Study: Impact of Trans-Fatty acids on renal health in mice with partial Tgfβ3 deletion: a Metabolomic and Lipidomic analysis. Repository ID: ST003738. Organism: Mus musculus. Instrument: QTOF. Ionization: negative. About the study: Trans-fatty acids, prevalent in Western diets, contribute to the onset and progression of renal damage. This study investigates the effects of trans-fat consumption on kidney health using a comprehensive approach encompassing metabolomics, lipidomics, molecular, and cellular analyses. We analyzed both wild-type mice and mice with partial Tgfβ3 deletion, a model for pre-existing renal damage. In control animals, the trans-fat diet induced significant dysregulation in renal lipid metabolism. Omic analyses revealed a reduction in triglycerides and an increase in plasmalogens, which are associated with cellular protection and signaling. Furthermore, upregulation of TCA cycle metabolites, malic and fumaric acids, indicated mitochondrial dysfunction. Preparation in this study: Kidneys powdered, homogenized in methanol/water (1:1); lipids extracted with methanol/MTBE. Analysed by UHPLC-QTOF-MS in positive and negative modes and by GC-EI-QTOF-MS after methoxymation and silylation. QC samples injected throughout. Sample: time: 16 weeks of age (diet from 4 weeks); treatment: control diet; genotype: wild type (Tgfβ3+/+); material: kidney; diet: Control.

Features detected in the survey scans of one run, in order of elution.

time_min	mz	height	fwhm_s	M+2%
33.02	678.795	1.3e3	35	-
33.02	610.807	1.3e3	38	-
33.02	532.865	1.2e3	32	-
33.02	214.915	1.2e3	16	-
33.02	530.865	1.1e3	34	-
33.02	806.984	1.0e3	98	-
33.02	339.865	9.1e2	11	-
33.04	274.864	1.2e3	46	-
33.06	116.879	1.2e3	23	-
33.06	795.721	1.1e3	40	-
33.06	512.970	9.9e2	52	-
33.07	342.855	3.1e3	37	-
33.07	1023.976	2.6e3	806	-
33.07	614.805	1.2e3	30	-
33.09	398.887	2.1e3	36	-
33.09	136.894	2.0e3	38	-
33.09	612.807	1.7e3	28	-
33.09	680.794	1.4e3	34	-
33.09	206.875	1.2e3	31	-
33.09	439.887	1.1e3	39	-
33.11	410.841	1.0e3	32	-
33.11	165.979	9.2e2	18	-
33.12	746.781	9.9e2	31	-
33.12	692.751	9.0e2	24	-
33.14	458.861	1.6e3	86	-
33.14	408.845	1.3e3	37	-
33.14	208.870	1.1e3	22	-
33.14	674.781	8.8e2	12	-
33.16	330.898	2.2e3	36	-
33.16	106.927	1.7e3	38	-
33.16	541.826	9.4e2	32	-
33.16	323.886	9.2e2	9	-
33.17	544.821	1.8e3	35	-
33.17	466.874	1.1e3	30	-
33.17	692.894	1.1e3	30	-
33.19	542.821	1.6e3	36	-
33.19	138.891	1.3e3	41	-
33.19	792.886	9.1e2	26	-
33.21	592.902	1.7e3	27	-
33.21	464.878	1.5e3	38	-
33.21	642.898	1.2e3	30	-
33.21	328.875	9.7e2	36	-
33.21	682.792	9.2e2	29	-
33.22	88.945	1.7e3	27	-
33.22	478.829	1.6e3	30	-
33.22	742.891	1.0e3	31	-
33.22	148.955	9.5e2	9	-
33.22	744.775	9.4e2	29	-
33.24	260.916	2.5e3	37	-
33.24	390.874	1.3e3	27	-
33.24	542.905	1.3e3	33	-
33.24	528.850	1.2e3	31	-
33.24	594.836	1.0e3	28	-
33.24	213.015	9.0e2	17	-
33.26	474.834	2.1e3	38	-
33.26	132.935	1.6e3	35	-
33.26	748.780	1.2e3	28	-
33.27	476.833	2.4e3	34	-
33.27	216.910	8.9e2	24	-
33.29	139.892	2.5e3	40	-
33.29	530.868	1.1e3	17	-
33.29	392.870	9.6e2	12	-
33.29	662.820	9.2e2	27	-
33.29	131.996	9.1e2	6	-
33.31	141.890	1.5e3	36	-
33.31	525.917	9.4e2	36	-
33.31	296.913	8.8e2	15	-
33.32	86.952	2.5e3	150	-
33.32	351.904	2.3e3	34	-
33.34	353.899	1.1e3	27	-
33.34	148.955	9.1e2	6	-
33.36	61.989	9.2e2	10	-
33.37	539.897	1.5e3	58	-
33.39	795.952	2.4e3	65	-
33.41	203.973	3.1e3	27	-
33.41	217.952	2.2e3	38	-
33.41	163.978	1.9e3	40	-
33.41	222.950	1.4e3	158	-
33.41	173.963	1.4e3	29	-
33.42	186.934	3.1e3	94	-
33.42	96.939	1.8e3	50	-
33.42	483.856	1.7e3	13	-
33.42	147.893	1.5e3	86	-
33.42	376.927	1.5e3	43	-
33.42	143.944	1.4e3	27	-
33.42	113.942	1.3e3	45	-
33.42	473.838	1.3e3	36	-
33.44	187.942	2.9e3	19	-
33.44	174.908	2.0e3	43	-
33.44	472.833	2.0e3	7	-
33.44	380.922	1.7e3	13	-
33.44	390.904	1.3e3	33	-
33.44	540.818	1.3e3	19	-
33.44	406.852	1.2e3	35	-
33.44	1061.638	1.2e3	8	-
33.44	404.847	1.2e3	6	-
33.44	172.910	1.1e3	40	-
33.44	672.779	1.1e3	24	-
33.44	485.858	1.0e3	28	-
33.44	676.791	9.6e2	35	-
33.46	349.904	3.0e3	11	-
33.46	176.909	3.0e3	27	-
33.46	148.901	2.8e3	84	-
33.46	206.942	2.6e3	27	-
33.46	231.932	2.6e3	26	-
33.46	200.940	2.5e3	40	-
33.46	173.909	2.3e3	23	-
33.46	170.912	2.0e3	41	-
33.46	512.873	1.8e3	9	-
33.46	97.946	1.8e3	41	-
33.46	489.860	9.8e2	33	-
33.47	145.895	3.2e3	36	-
33.47	57.962	3.0e3	40	-
33.47	144.943	2.7e3	38	-
33.47	481.857	2.0e3	9	-
33.47	326.878	1.7e3	37	-
33.47	526.850	1.7e3	29	-
33.47	471.834	1.7e3	11	-
33.47	339.862	1.6e3	34	-
33.47	178.911	1.4e3	38	-
33.47	175.910	1.4e3	36	-
33.47	363.883	1.2e3	9	-
33.47	1075.617	1.1e3	26	-
33.47	660.814	9.2e2	34	-
33.49	177.957	2.7e3	607	-
33.49	70.999	2.1e3	13	-
33.49	334.866	1.9e3	12	-
33.49	604.791	1.5e3	7	-
33.49	536.807	1.5e3	8	-
33.49	219.952	1.4e3	85	-
33.49	670.773	1.4e3	8	-
33.49	602.785	1.4e3	6	-
33.49	440.885	1.2e3	21	-
33.49	619.771	9.1e2	5	-
33.51	131.952	3.3e3	715	-
33.51	276.896	3.1e3	8	-
33.51	275.902	2.1e3	9	-
33.51	465.821	2.1e3	7	-
33.51	308.906	2.0e3	13	-
33.51	272.960	1.7e3	8	-
33.51	449.848	1.6e3	5	-
33.51	372.899	1.5e3	11	-
33.51	534.807	1.5e3	7	-
33.51	502.855	1.4e3	7	-
33.51	600.783	1.3e3	6	-
33.51	234.887	1.2e3	22	-
33.51	618.760	1.1e3	4	-
33.51	538.808	1.0e3	28	-
33.51	387.876	1.0e3	11	-
33.51	262.937	1.0e3	9	-
33.52	466.823	3.1e3	7	-
33.52	303.913	2.9e3	9	-
33.52	232.892	2.8e3	8	-
33.52	86.977	2.4e3	11	-
33.52	129.937	2.4e3	41	-
33.52	452.846	2.3e3	8	-
33.52	418.894	2.1e3	5	-
33.52	598.778	1.9e3	7	-
33.52	312.858	1.8e3	10	-
33.52	318.892	1.7e3	7	-
33.52	957.967	1.6e3	920	-
33.52	480.812	1.6e3	15	-
33.52	118.896	1.6e3	45	-
33.52	614.760	1.4e3	6	-
33.52	518.831	1.4e3	6	-
33.52	666.763	1.3e3	5	-
33.52	178.993	1.2e3	10	-
33.52	616.761	1.1e3	7	-
33.52	128.997	1.0e3	26	-
33.52	732.744	1.0e3	4	-
33.52	436.868	1.0e3	6	-
33.52	56.944	9.5e2	11	-
33.54	160.976	2.7e3	8	-
33.54	182.897	2.6e3	14	-
33.54	278.911	2.6e3	8	-
33.54	294.886	2.6e3	5	-
33.54	468.824	2.5e3	8	-
33.54	57.951	2.4e3	9	-
33.54	207.919	2.3e3	16	-
33.54	148.955	2.1e3	7	-
33.54	178.951	2.1e3	6	-
33.54	92.903	2.0e3	14	-
33.54	213.916	1.9e3	14	-
33.54	306.860	1.7e3	8	-
33.54	211.919	1.7e3	14	-
33.54	421.839	1.7e3	7	-
33.54	179.903	1.6e3	9	-
33.54	99.947	1.6e3	9	-
33.54	339.873	1.5e3	4	-
33.54	166.923	1.4e3	18	-
33.54	567.776	1.4e3	5	-
33.54	464.833	1.4e3	7	-
33.54	433.823	1.4e3	5	-
33.54	612.761	1.3e3	6	-
33.54	137.873	1.3e3	7	-
33.54	478.817	1.3e3	4	-
33.54	89.925	1.2e3	14	-
33.54	1031.976	1.2e3	9	-
33.54	664.766	1.1e3	4	-
33.54	100.969	1.1e3	20	-
33.54	497.844	1.1e3	5	-
33.54	56.964	1.0e3	8	-
33.56	138.906	3.2e3	13	-
33.56	122.931	2.6e3	15	-
33.56	263.867	2.6e3	6	-
33.56	120.938	2.5e3	14	-
33.56	482.811	2.3e3	8	-
33.56	137.902	2.3e3	11	-
33.56	140.995	2.1e3	16	-
33.56	453.789	2.0e3	8	-
33.56	97.005	2.0e3	18	-
33.56	435.817	2.0e3	5	-
33.56	215.867	1.8e3	13	-
33.56	439.816	1.8e3	6	-
33.56	505.802	1.8e3	5	-
33.56	303.862	1.7e3	23	-
33.56	258.985	1.7e3	21	-
33.56	455.791	1.7e3	9	-
33.56	248.884	1.6e3	13	-
33.56	353.859	1.6e3	47	-
33.56	253.919	1.5e3	4	-
33.56	88.934	1.5e3	18	-
33.56	511.828	1.4e3	9	-
33.56	423.838	1.3e3	5	-
33.56	162.933	1.3e3	28	-
33.56	302.927	1.3e3	43	-
33.56	326.838	1.3e3	4	-
33.56	171.876	1.3e3	20	-
33.56	583.751	1.2e3	4	-
33.56	569.775	1.1e3	4	-
33.56	116.898	1.1e3	5	-
33.57	722.951	2.5e3	10	-
33.57	772.949	2.5e3	7	-
33.57	208.985	2.2e3	10	-
33.57	938.933	2.2e3	14	-
33.57	378.980	2.1e3	6	-
33.57	822.945	2.0e3	9	-
33.57	988.931	1.8e3	11	-
33.57	258.982	1.8e3	11	-
33.57	922.937	1.7e3	9	-
33.57	522.965	1.5e3	5	-
33.57	578.968	1.5e3	4	-
33.57	472.968	1.5e3	7	-
33.57	243.890	1.4e3	10	-
33.57	244.980	1.4e3	6	-
33.57	1038.925	1.4e3	9	-
33.57	89.918	1.3e3	11	-
33.57	153.901	1.2e3	6	-
33.59	840.956	2.8e3	6	-
33.59	296.989	2.6e3	7	-
33.59	328.981	2.6e3	6	-
33.59	394.976	2.5e3	8	-
33.59	203.890	2.5e3	9	-
33.59	940.949	2.3e3	7	-
33.59	1019.957	2.2e3	11	-
33.59	890.953	2.2e3	7	-
33.59	672.954	2.2e3	8	-
33.59	790.956	2.2e3	6	-
33.59	740.961	2.0e3	5	-
33.59	622.959	2.0e3	8	-
33.59	128.900	2.0e3	6	-
33.59	872.942	2.0e3	9	-
33.59	572.962	1.9e3	8	-
33.59	754.977	1.8e3	5	-
33.59	428.978	1.8e3	9	-
33.59	990.944	1.8e3	9	-
33.59	690.964	1.7e3	5	-
33.59	478.976	1.6e3	6	-
33.59	528.972	1.6e3	9	-
33.59	201.894	1.5e3	14	-
33.59	704.980	1.5e3	5	-
33.59	972.935	1.4e3	14	-
33.59	804.973	1.3e3	5	-
33.59	778.956	1.2e3	4	-
33.61	240.856	3.3e3	5	-
33.61	293.901	3.3e3	6	-
33.61	187.862	3.0e3	5	-
33.61	95.953	3.0e3	9	-
33.61	600.970	2.7e3	12	-
33.61	124.890	2.4e3	7	-
33.61	189.859	2.0e3	5	-
33.61	139.007	2.0e3	9	-
33.61	184.921	1.9e3	16	-
33.61	200.993	1.9e3	6	-
33.61	139.872	1.5e3	4	-
33.61	198.893	1.4e3	9	-
33.61	270.866	1.3e3	10	-
33.61	155.916	1.2e3	6	-
33.61	854.970	1.2e3	8	-
33.61	167.874	1.1e3	4	-
33.61	204.857	1.1e3	6	-
33.62	207.836	3.2e3	4	-
33.62	367.920	3.0e3	4	-
33.62	166.866	3.0e3	9	-
33.62	888.936	2.7e3	15	-
33.62	182.917	2.5e3	9	-
33.62	123.902	2.4e3	10	-
33.62	650.966	2.4e3	31	-
33.62	219.884	2.2e3	5	-
33.62	226.922	2.2e3	8	-
33.62	137.900	2.0e3	18	-
33.62	297.828	2.0e3	6	-
33.62	550.972	2.0e3	10	-
33.62	337.206	1.9e3	13	-
33.62	397.227	1.8e3	16	-
33.62	107.907	1.7e3	9	-
33.62	500.976	1.4e3	8	-
33.62	345.959	1.4e3	9	-
33.62	492.971	1.4e3	18	-
33.62	168.867	1.3e3	6	-
33.62	236.863	1.1e3	5	-
33.62	151.894	9.3e2	6	-
33.64	199.900	2.8e3	12	-
33.64	227.913	2.1e3	13	-
33.64	269.131	1.8e3	20	-
33.64	700.962	1.7e3	67	-
33.64	377.950	1.4e3	9	-
33.64	109.904	1.3e3	8	-
33.64	165.894	9.5e2	4	-
33.64	179.928	9.4e2	8	-
33.66	218.985	2.2e3	24	-
33.66	248.963	2.0e3	28	-
33.66	150.962	1.9e3	16	-
33.66	376.950	1.7e3	9	-
33.66	451.970	1.3e3	13	-
33.66	271.918	1.1e3	8	-
33.66	381.233	1.1e3	7	-
33.66	164.895	1.0e3	62	-
33.67	426.968	2.7e3	16	-
33.67	202.929	2.5e3	25	-
33.67	158.940	2.2e3	44	-
33.67	268.983	1.6e3	15	-
33.67	451.807	9.5e2	37	-
33.67	466.832	9.2e2	15	-
33.69	305.864	1.1e3	27	-
33.69	344.863	1.1e3	14	-
33.69	324.894	9.1e2	24	-
33.69	163.889	8.9e2	20	-
33.71	114.949	2.6e3	32	-
33.71	196.912	1.2e3	10	-
33.71	177.975	1.1e3	68	-
33.71	182.985	9.8e2	20	-
33.71	304.867	9.7e2	18	-
33.71	103.950	9.4e2	49	-
33.71	511.829	9.1e2	23	-
33.72	99.945	1.7e3	53	-
33.72	468.833	9.8e2	36	-
33.72	420.791	9.3e2	34	-
33.72	339.878	8.8e2	30	-
33.74	366.906	1.6e3	67	-
33.74	178.957	1.5e3	47	-
33.74	268.897	1.4e3	19	-
33.74	117.934	1.3e3	39	-
33.74	204.957	1.1e3	55	-
33.74	326.853	9.6e2	41	-
33.74	248.880	8.8e2	27	-
33.76	100.953	2.1e3	39	-
33.76	181.989	1.5e3	6	-
33.76	195.026	1.1e3	91	-
33.76	274.860	1.1e3	32	-
33.76	134.968	1.0e3	24	-
33.76	186.879	9.7e2	51	-
33.76	304.031	9.5e2	5	-
33.76	498.790	9.2e2	38	-
33.76	323.129	9.2e2	18	-
33.76	239.018	9.0e2	79	-
33.77	388.969	3.0e3	18	-
33.77	126.980	1.4e3	19	-
33.77	207.975	1.4e3	35	-
33.77	482.816	1.3e3	38	-
33.77	455.800	1.3e3	63	-
33.77	264.903	1.2e3	13	-
33.77	146.883	9.7e2	89	-
33.79	257.009	1.9e3	14	-
33.79	105.014	1.8e3	59	-
33.79	239.907	1.6e3	20	-
33.79	589.959	1.5e3	15	-
33.79	350.860	1.4e3	58	-
33.79	323.903	1.1e3	9	-
33.79	191.930	9.8e2	82	-
33.79	283.923	9.7e2	38	-
33.79	212.982	9.1e2	20	-
33.81	297.903	1.7e3	43	-
33.81	424.785	1.0e3	29	-
33.81	222.970	9.5e2	7	-
33.82	262.912	1.5e3	114	-
33.82	221.025	1.3e3	26	-
33.84	152.995	2.0e3	11	-
33.84	119.010	1.7e3	61	-
33.84	203.955	1.3e3	24	-
33.84	233.949	1.0e3	57	-
33.86	291.883	1.5e3	38	-
33.86	224.908	1.4e3	26	-
33.86	172.881	1.1e3	22	-
33.86	112.932	8.9e2	18	-
33.87	278.853	1.1e3	62	-
33.87	143.942	9.4e2	24	-
33.89	336.873	2.4e3	38	-
33.89	221.968	2.2e3	20	-
33.89	292.889	1.9e3	25	-
